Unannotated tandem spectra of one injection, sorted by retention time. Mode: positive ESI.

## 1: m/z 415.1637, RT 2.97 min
mass/charge  INTENSITY
415.164      100
383.121      11
356.120      10
324.103      15
291.142      10
281.090      12
264.080      10
263.079      95
262.110      10
245.067      43
241.126      18
235.073      11
227.056      17
217.077      19
207.104      12
205.090      32
203.072      9
193.083      13
190.063      19
165.055      11
163.035      22
150.052      10

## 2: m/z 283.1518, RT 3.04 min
mass/charge  INTENSITY
283.152      100
281.136      6
266.146      3
265.171      2
251.141      2
245.157      2
231.153      3
196.033      2
187.113      4
183.101      3
167.108      3
155.057      3
151.075      3
147.056      2
139.154      2
134.071      4
133.099      3
133.064      4
107.050      15
95.078       2
83.048       3
81.061       2

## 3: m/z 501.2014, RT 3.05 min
mass/charge  INTENSITY
499.227      90
499.200      82
499.120      61
493.122      65
482.229      59
461.181      57
428.667      69
426.211      57
416.154      67
389.065      55
377.133      84
337.102      78
313.132      61
297.143      53
285.077      51
285.015      53
279.144      51
276.101      59
275.089      51
264.133      69
261.112      100
222.055      73

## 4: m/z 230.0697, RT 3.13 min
mass/charge  INTENSITY
230.069      100
225.063      7
216.024      4
215.022      41
212.098      4
207.053      8
198.014      4
197.012      28
181.038      6
179.001      16
163.028      9
160.991      6
150.062      18
149.059      16
145.015      3
106.038      9
105.033      63

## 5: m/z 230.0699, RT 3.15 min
mass/charge  INTENSITY
230.070      100
225.061      4
216.025      3
215.022      48
212.096      4
198.012      5
197.012      32
181.037      9
179.000      12
163.027      13
160.992      11
150.062      21
149.059      24
145.018      4
106.035      16
105.034      74
77.038       5

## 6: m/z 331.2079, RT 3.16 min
mass/charge  INTENSITY
331.208      100
329.190      9
329.139      3
297.142      5
290.066      4
277.314      4
267.057      7
241.046      3
230.069      10
227.093      3
222.169      3
217.113      3
212.987      3
192.081      3
167.077      5
151.057      3
149.059      76
125.064      4
105.035      7
89.061       4
87.045       3

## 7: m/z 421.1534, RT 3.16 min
mass/charge  INTENSITY
421.154      100
419.247      7
383.101      7
365.169      8
313.077      7
267.096      8
249.114      19
248.089      9
247.083      41
239.114      6
233.080      10
229.074      17
211.096      28
211.059      13
204.124      7
204.090      7
197.010      8
179.087      8
161.057      7
150.059      12
149.060      66
105.032      19

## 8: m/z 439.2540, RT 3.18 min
mass/charge  INTENSITY
437.257      8
437.129      7
233.078      100
210.115      5
188.101      4
177.109      4
155.100      7
144.078      6
133.085      12
89.059       10

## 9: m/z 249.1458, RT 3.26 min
mass/charge  INTENSITY
249.147      100
231.051      3
228.118      3
227.112      4
222.070      3
215.784      4
215.022      3
213.128      2
203.062      3
197.011      5
175.108      3
173.094      3
153.026      2
152.023      3
150.061      2
146.042      3
137.018      3
132.052      2
117.001      4
111.082      4
109.068      4
79.060       3

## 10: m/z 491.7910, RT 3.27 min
mass/charge  INTENSITY
483.274      39
481.306      56
461.772      30
431.128      32
420.134      29
347.090      29
341.231      36
334.100      29
275.149      31
268.164      29
263.090      57
254.150      52
233.075      71
210.123      35
177.110      100
167.093      29
166.090      89
144.078      71
133.085      87
89.060       55
87.046       36
80.054       38

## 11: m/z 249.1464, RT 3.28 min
mass/charge  INTENSITY
249.145      100
229.079      4
222.028      3
215.136      4
209.067      3
209.013      3
198.020      4
194.790      3
192.074      3
188.881      4
183.015      3
181.053      3
175.114      3
163.109      3
162.992      3
153.088      3
149.009      7
147.114      5
125.001      3
123.077      3
99.043       3
95.050       3

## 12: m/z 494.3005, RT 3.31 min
mass/charge  INTENSITY
476.232      11
475.297      10
397.749      12
378.127      10
335.092      11
290.133      11
283.170      17
267.070      13
264.971      13
243.142      13
233.077      28
221.140      45
207.115      15
177.110      73
164.110      13
134.088      11
133.084      100
131.070      14
124.081      18
102.068      13
89.056       38
87.040       10

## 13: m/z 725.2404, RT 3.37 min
mass/charge  INTENSITY
725.240      100
722.750      5
553.206      5
525.147      4
422.107      5
409.221      6
405.263      4
399.164      6
383.153      6
369.109      5
366.241      6
349.199      5
325.081      4
305.112      5
286.177      4
285.113      5
251.061      4
198.795      4
185.048      5
181.050      10
162.095      4
161.125      4

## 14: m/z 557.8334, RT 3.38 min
mass/charge  INTENSITY
557.826      71
550.336      37
549.834      57
549.311      100
505.371      29
461.188      30
450.130      36
343.105      53
337.108      35
301.200      36
277.096      37
276.159      27
254.141      36
241.107      28
233.071      35
188.104      47
177.111      70
133.088      80
131.080      31
119.086      28
89.062       57
83.090       27

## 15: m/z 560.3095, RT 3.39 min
mass/charge  INTENSITY
560.308      100
557.803      12
557.307      14
542.202      9
501.671      8
458.682      10
365.133      8
351.153      7
349.196      7
347.037      9
337.106      25
322.138      7
298.675      9
276.155      16
232.130      10
221.136      13
182.083      7
180.083      8
177.114      12
166.087      11
149.063      10
133.085      20

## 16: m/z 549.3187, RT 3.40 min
mass/charge  INTENSITY
338.105      12
337.103      100
233.122      4
233.079      20
188.105      6
133.084      7

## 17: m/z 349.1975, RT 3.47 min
mass/charge  INTENSITY
349.198      100
347.181      10
331.176      2
319.155      2
318.121      3
313.168      6
303.136      4
303.102      3
301.129      3
293.170      2
287.095      3
258.143      3
255.113      2
248.988      3
231.095      3
212.107      2
210.038      4
149.058      3
136.934      3
133.072      3
107.049      4
95.085       3

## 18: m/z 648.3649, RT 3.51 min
mass/charge  INTENSITY
648.368      59
646.382      6
645.885      10
645.355      4
338.108      26
337.104      100
333.163      6
177.109      5
133.092      4

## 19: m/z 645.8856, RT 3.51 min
mass/charge  INTENSITY
645.888      82
637.367      17
585.054      20
556.689      15
544.358      21
523.283      15
521.069      19
488.695      16
427.082      15
416.005      15
415.211      16
399.075      15
371.186      17
348.031      16
337.104      100
337.069      31
335.189      31
333.164      22
331.144      23
313.086      29
149.061      15
133.067      16

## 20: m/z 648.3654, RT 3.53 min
mass/charge  INTENSITY
648.364      12
338.111      13
337.105      100
335.180      8

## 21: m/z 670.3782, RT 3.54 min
mass/charge  INTENSITY
670.377      100
668.405      21
667.903      16
659.896      10
659.390      15
490.798      5
451.243      5
435.146      5
430.331      5
415.156      5
366.088      5
344.068      5
331.167      5
321.186      5
277.160      5
276.147      5
254.153      10
232.128      5
181.050      6
178.128      5
144.078      7
133.086      11

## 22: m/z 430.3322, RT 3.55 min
mass/charge  INTENSITY
430.328      100
428.223      8
404.792      5
352.179      5
351.203      9
330.108      5
307.160      5
285.982      7
276.159      5
268.131      6
263.168      5
233.080      10
220.129      5
211.151      5
205.097      6
197.010      6
193.126      5
177.114      5
161.133      5
133.089      8
128.071      6
89.062       10

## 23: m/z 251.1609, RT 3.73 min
mass/charge  INTENSITY
251.162      100
248.089      4
246.009      4
241.090      3
233.150      7
227.012      4
226.969      3
223.184      3
221.069      3
217.065      3
209.094      4
190.966      3
187.058      4
184.978      3
151.051      3
123.115      4
120.079      3
114.061      2
109.098      2
105.033      6
95.050       3
83.048       2

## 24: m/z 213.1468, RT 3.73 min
mass/charge  INTENSITY
213.144      100
203.985      7
203.125      8
198.005      4
195.117      7
194.163      6
181.048      9
176.138      6
169.128      5
161.078      9
150.064      22
149.064      10
141.089      5
137.097      6
134.101      6
128.052      7
106.033      4
99.043       5

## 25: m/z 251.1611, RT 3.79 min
mass/charge  INTENSITY
251.163      100
244.120      5
239.075      5
234.185      2
229.032      3
228.896      3
212.075      3
196.154      3
191.105      4
190.087      4
163.019      4
153.019      3
142.059      3
141.053      3
130.097      5
115.997      3
111.084      3
109.067      3
107.086      3

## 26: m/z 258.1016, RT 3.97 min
mass/charge  INTENSITY
258.102      100
240.134      4
239.129      4
216.027      5
215.022      54
209.065      7
207.056      4
206.088      15
198.015      3
197.085      24
197.013      27
191.059      3
179.003      19
173.049      3
164.078      19
163.076      31
160.987      6
157.050      3
145.069      3
117.092      6
106.036      3
105.033      22

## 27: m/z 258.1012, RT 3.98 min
mass/charge  INTENSITY
258.103      100
240.120      5
218.071      4
216.027      6
215.024      54
209.068      7
206.085      16
198.013      9
197.083      34
197.013      34
185.072      5
180.004      4
179.001      18
173.050      3
164.077      37
163.075      28
160.985      3
157.044      4
133.017      4
117.089      6
105.034      25
105.015      7

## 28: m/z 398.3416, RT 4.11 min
mass/charge  INTENSITY
398.340      100
396.173      2
379.685      2
372.702      2
367.159      2
363.042      2
331.144      2
327.086      5
290.137      2
290.009      2
283.164      2
261.092      2
246.123      2
245.117      16
241.065      2
226.046      2
215.021      2
213.033      2
175.041      8
145.099      2
123.079      2
81.072       2

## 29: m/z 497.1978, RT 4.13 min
mass/charge  INTENSITY
497.198      31
495.271      5
495.224      13
481.825      4
437.183      8
395.149      4
377.162      10
350.054      5
317.138      6
310.994      4
272.716      4
262.112      7
261.109      56
260.095      21
259.093      100
191.080      4
189.108      5
175.114      4
135.077      5
133.102      5
107.028      4
89.064       4

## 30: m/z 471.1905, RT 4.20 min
mass/charge  INTENSITY
471.188      100
469.251      10
469.211      11
455.229      7
320.109      6
319.104      12
301.099      34
264.085      14
263.079      30
262.111      6
261.110      61
259.095      9
247.127      8
246.069      6
245.069      56
233.080      13
228.064      11
227.136      10
227.061      16
165.015      9
151.080      7
151.028      6

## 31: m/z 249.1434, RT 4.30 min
mass/charge  INTENSITY
249.144      100
247.127      5
239.915      6
239.080      6
235.081      8
233.026      7
230.157      5
226.954      6
215.020      5
210.108      10
209.118      5
209.059      10
203.144      7
199.110      7
193.039      6
192.142      7
150.989      7
141.010      6
137.094      12

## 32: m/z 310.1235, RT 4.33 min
mass/charge  INTENSITY
310.128      18
308.231      4
308.178      7
293.212      13
279.085      8
254.060      8
247.034      5
224.023      9
223.019      12
198.002      4
184.966      7
167.959      4
166.956      100
149.058      6
123.082      5
118.033      10
116.018      23
100.020      22
99.046       7

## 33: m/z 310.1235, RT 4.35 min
mass/charge  INTENSITY
310.121      19
308.179      6
308.151      6
293.219      7
291.193      6
255.058      4
254.063      12
235.089      4
223.015      9
197.997      7
184.964      12
166.956      100
147.115      4
118.031      25
116.015      26
100.021      40
83.083       4

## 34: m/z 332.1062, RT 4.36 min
mass/charge  INTENSITY
332.103      94
313.240      4
294.211      7
276.045      5
195.036      5
177.029      23
150.064      4
149.060      100
140.013      16

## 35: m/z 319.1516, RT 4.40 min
mass/charge  INTENSITY
319.154      100
317.170      8
317.122      5
316.813      6
298.163      7
292.239      6
286.134      6
276.127      5
274.161      5
273.995      6
266.086      6
266.013      5
264.055      5
261.108      9
256.116      6
249.143      5
238.813      5
178.944      5
168.097      7
150.065      6
133.062      5
127.066      6

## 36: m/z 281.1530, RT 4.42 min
mass/charge  INTENSITY
281.151      100
263.152      5
239.104      8
233.981      8
226.091      6
213.087      10
211.075      26
199.074      9
197.061      5
188.118      5
187.108      9
173.096      8
158.016      5
147.080      15
145.064      6
137.058      6
134.068      8
133.063      48
123.044      10
121.064      11
117.072      17
107.049      32

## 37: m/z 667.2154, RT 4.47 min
mass/charge  INTENSITY
354.103      22
353.099      100
338.107      7
337.105      44

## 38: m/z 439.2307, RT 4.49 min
mass/charge  INTENSITY
439.229      100
437.284      8
437.249      8
436.270      13
432.915      6
403.281      6
347.145      5
316.995      5
311.142      7
306.187      6
303.202      8
286.990      6
285.058      7
283.078      8
271.106      7
265.114      6
246.152      6
245.142      6
189.111      6
151.112      9
149.066      6
125.097      5

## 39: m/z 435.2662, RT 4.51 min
mass/charge  INTENSITY
435.271      100
433.255      30
433.221      24
433.031      7
425.670      5
418.262      5
417.258      19
415.329      5
412.499      6
399.236      5
397.261      5
395.059      5
389.170      9
351.155      8
227.128      5
209.077      6
204.088      5
183.089      7
172.041      4
161.085      5
147.039      5
106.038      5

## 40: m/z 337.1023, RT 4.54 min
mass/charge  INTENSITY
337.104      100
335.218      11
335.187      3
335.132      1
335.093      1
312.251      1
297.356      1
279.159      1
277.221      1
253.915      1
215.122      1
197.014      1
193.079      1
112.052      1

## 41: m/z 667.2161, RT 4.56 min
mass/charge  INTENSITY
609.250      11
549.238      4
365.138      5
355.111      11
354.099      20
353.099      100
339.108      8
338.108      30
337.103      89
335.218      11
335.183      6
306.001      4
169.099      7

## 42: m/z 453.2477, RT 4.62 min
mass/charge  INTENSITY
453.246      100
451.271      33
451.236      16
451.190      9
410.178      7
399.324      7
390.010      7
385.205      8
370.934      7
344.177      7
311.173      7
279.176      7
273.725      7
227.117      9
221.025      7
193.142      9
179.099      7
171.105      8
167.007      8
144.020      7
114.063      7
109.064      7

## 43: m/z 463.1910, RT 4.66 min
mass/charge  INTENSITY
463.193      100
461.298      5
461.258      8
461.224      10
460.251      5
432.285      3
420.241      3
409.167      3
381.154      3
375.223      3
347.111      13
325.060      4
303.216      3
285.113      3
261.113      4
256.914      3
233.079      6
217.055      3
215.026      3
164.076      3
149.055      4
144.095      4

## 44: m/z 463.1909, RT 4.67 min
mass/charge  INTENSITY
463.190      100
461.271      7
455.052      3
419.508      3
413.166      3
410.107      3
401.699      3
400.148      3
388.117      3
369.192      3
363.277      3
347.106      9
341.057      3
311.119      3
310.885      3
285.144      3
251.124      3
233.041      3
199.124      5
157.099      3
95.088       3
83.087       3

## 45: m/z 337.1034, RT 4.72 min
mass/charge  INTENSITY
337.105      100
335.221      23
311.165      1
269.135      3

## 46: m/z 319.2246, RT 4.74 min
mass/charge  INTENSITY
317.214      90
317.176      67
295.028      54
281.266      77
278.035      50
274.103      83
272.164      54
263.190      54
261.144      52
257.101      54
255.106      69
215.033      73
208.122      100
190.999      60
157.085      54
151.059      50
150.064      56
142.949      50
123.081      48
99.985       60
95.049       56
79.055       60

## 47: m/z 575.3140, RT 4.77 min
mass/charge  INTENSITY
575.320      10
573.247      7
557.284      11
521.269      8
478.278      6
435.225      6
401.221      6
397.208      6
387.200      6
366.133      10
365.139      40
350.961      6
339.157      8
338.110      35
337.103      100
335.089      7
327.081      7
262.110      12
261.108      43
227.126      11
213.105      8
125.096      8

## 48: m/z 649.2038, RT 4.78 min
mass/charge  INTENSITY
338.108      25
337.103      100
335.092      11

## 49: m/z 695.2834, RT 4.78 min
mass/charge  INTENSITY
695.292      100
675.408      11
657.290      12
635.263      19
597.304      11
575.242      12
553.210      11
519.271      10
515.213      13
505.101      11
484.535      11
472.127      9
431.063      11
397.691      9
388.174      10
381.186      16
337.103      19
335.088      10
320.199      11
254.164      11
187.097      10
151.088      12

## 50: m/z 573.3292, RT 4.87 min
mass/charge  INTENSITY
556.311      20
555.307      23
553.173      14
511.215      12
455.873      12
455.262      11
413.221      13
369.229      21
365.140      26
338.103      15
338.076      11
337.197      13
337.106      100
336.208      11
335.218      15
263.078      11
261.110      49
227.130      14
189.112      18
169.083      16
136.932      11
125.099      12

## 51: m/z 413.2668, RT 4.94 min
mass/charge  INTENSITY
413.269      100
411.227      5
389.104      4
388.747      5
379.259      4
359.207      4
338.141      5
292.133      4
274.133      5
269.172      4
227.171      6
226.030      4
211.155      6
194.092      4
188.113      5
188.020      6
163.028      5
159.115      4
149.060      4
139.111      4
135.079      5
127.114      4

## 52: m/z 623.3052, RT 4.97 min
mass/charge  INTENSITY
623.307      100
621.416      82
621.312      7
620.372      9
620.339      7
619.391      7
561.601      6
559.291      6
509.282      7
445.728      7
437.204      8
435.196      7
432.101      6
393.969      7
371.211      8
365.136      9
336.185      8
247.925      6
217.049      6
209.116      7
209.079      8
126.012      9

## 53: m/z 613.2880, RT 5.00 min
mass/charge  INTENSITY
613.290      100
611.753      8
611.335      28
611.297      19
610.361      10
610.268      7
597.461      7
537.297      8
515.247      8
455.208      8
425.181      35
414.185      6
337.102      11
333.026      8
326.741      10
309.202      9
301.086      8
245.070      13
227.133      6
227.059      7
225.038      8
144.111      9

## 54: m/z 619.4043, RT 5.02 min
mass/charge  INTENSITY
619.403      100
617.363      17
616.465      9
616.375      10
600.443      7
599.333      16
586.263      8
582.335      11
581.327      11
499.163      7
429.247      19
415.240      9
413.993      7
413.242      11
337.109      19
317.177      7
309.203      7
307.189      13
268.972      7
247.135      9
227.131      19
213.101      7

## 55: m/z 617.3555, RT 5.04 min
mass/charge  INTENSITY
615.328      67
615.264      29
614.550      27
578.078      31
575.164      30
558.580      23
429.251      38
427.241      25
411.163      30
365.144      27
347.132      27
337.107      100
299.217      27
286.088      30
245.138      23
241.140      22
240.913      24
183.116      24
163.074      30
153.086      27
135.085      25
99.044       28

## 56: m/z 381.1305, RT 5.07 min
mass/charge  INTENSITY
381.134      100
379.452      5
379.248      8
377.234      5
369.182      4
294.137      4
279.214      5
263.087      5
261.108      5
251.109      4
231.135      4
223.085      4
222.056      5
219.139      4
195.101      5
184.170      4
178.100      7
177.125      7
147.110      5
137.062      4
121.103      6
119.093      8

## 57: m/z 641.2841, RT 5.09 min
mass/charge  INTENSITY
641.285      100
639.327      26
638.359      19
555.013      10
477.288      10
471.189      25
454.193      15
453.181      39
338.096      11
337.105      23
325.169      14
324.145      15
263.082      43
245.069      43
241.116      11
228.130      17
227.127      23
227.057      15
213.106      10
201.053      11
189.112      9
153.091      13

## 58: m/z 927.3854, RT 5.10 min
mass/charge  INTENSITY
927.380      100
924.014      13
923.017      24
868.363      10
867.353      23
861.652      4
808.342      7
807.340      13
790.981      4
747.329      5
687.295      4
567.251      8
426.231      4
425.238      4
366.219      4
305.186      8
287.171      4
196.121      6
180.098      4
169.098      4
149.092      5
131.087      6

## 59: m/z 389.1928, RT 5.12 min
mass/charge  INTENSITY
389.196      100
387.255      12
387.218      6
374.982      7
372.213      4
371.251      5
353.219      5
330.202      4
321.119      4
320.130      4
295.237      5
275.025      7
273.190      4
272.216      6
247.129      4
233.074      7
227.127      5
190.114      7
185.079      5
161.064      4
133.062      5
83.079       6

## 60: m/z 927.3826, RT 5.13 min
mass/charge  INTENSITY
927.382      100
924.487      3
924.021      8
923.018      10
922.021      3
868.350      7
867.368      22
808.353      4
807.333      10
747.962      4
747.323      9
688.313      4
567.250      4
425.229      5
387.191      3
365.215      8
357.195      4
305.183      6
247.148      3
208.126      4
175.113      3
145.103      4

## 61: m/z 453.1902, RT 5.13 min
mass/charge  INTENSITY
453.189      100
451.239      15
441.210      9
436.264      7
419.190      7
379.008      7
377.240      7
283.237      9
282.083      10
281.165      8
261.121      7
237.083      6
234.144      7
213.126      10
173.029      7
155.082      7
147.120      7
141.135      7
133.100      6
101.072      7
89.063       6
85.108       9

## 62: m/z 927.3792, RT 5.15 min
mass/charge  INTENSITY
927.388      100
924.013      15
923.447      6
923.020      36
868.363      7
867.353      27
824.412      5
808.355      8
807.345      14
748.323      5
687.300      8
567.254      5
566.979      4
507.239      5
454.964      5
365.211      12
357.274      4
341.219      5
305.192      5
281.014      4
157.100      6
119.083      4

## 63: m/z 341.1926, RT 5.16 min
mass/charge  INTENSITY
341.191      100
339.245      3
339.183      9
339.110      18
321.202      3
320.042      4
303.219      3
286.135      4
276.211      3
269.123      3
259.065      3
243.025      4
238.146      3
236.055      4
217.072      3
183.107      4
169.193      3
165.125      3
163.074      37
149.134      4
123.062      3
105.034      21

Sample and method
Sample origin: Homo sapiens
Instrument: maXis
Study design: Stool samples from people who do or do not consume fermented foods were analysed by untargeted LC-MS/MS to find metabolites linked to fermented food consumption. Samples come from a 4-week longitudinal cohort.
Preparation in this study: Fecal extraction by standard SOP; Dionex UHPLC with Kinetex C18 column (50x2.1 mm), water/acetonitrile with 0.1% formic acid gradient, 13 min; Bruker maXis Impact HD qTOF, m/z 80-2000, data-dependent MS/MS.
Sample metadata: material: feces
Title: Danone fermentation study
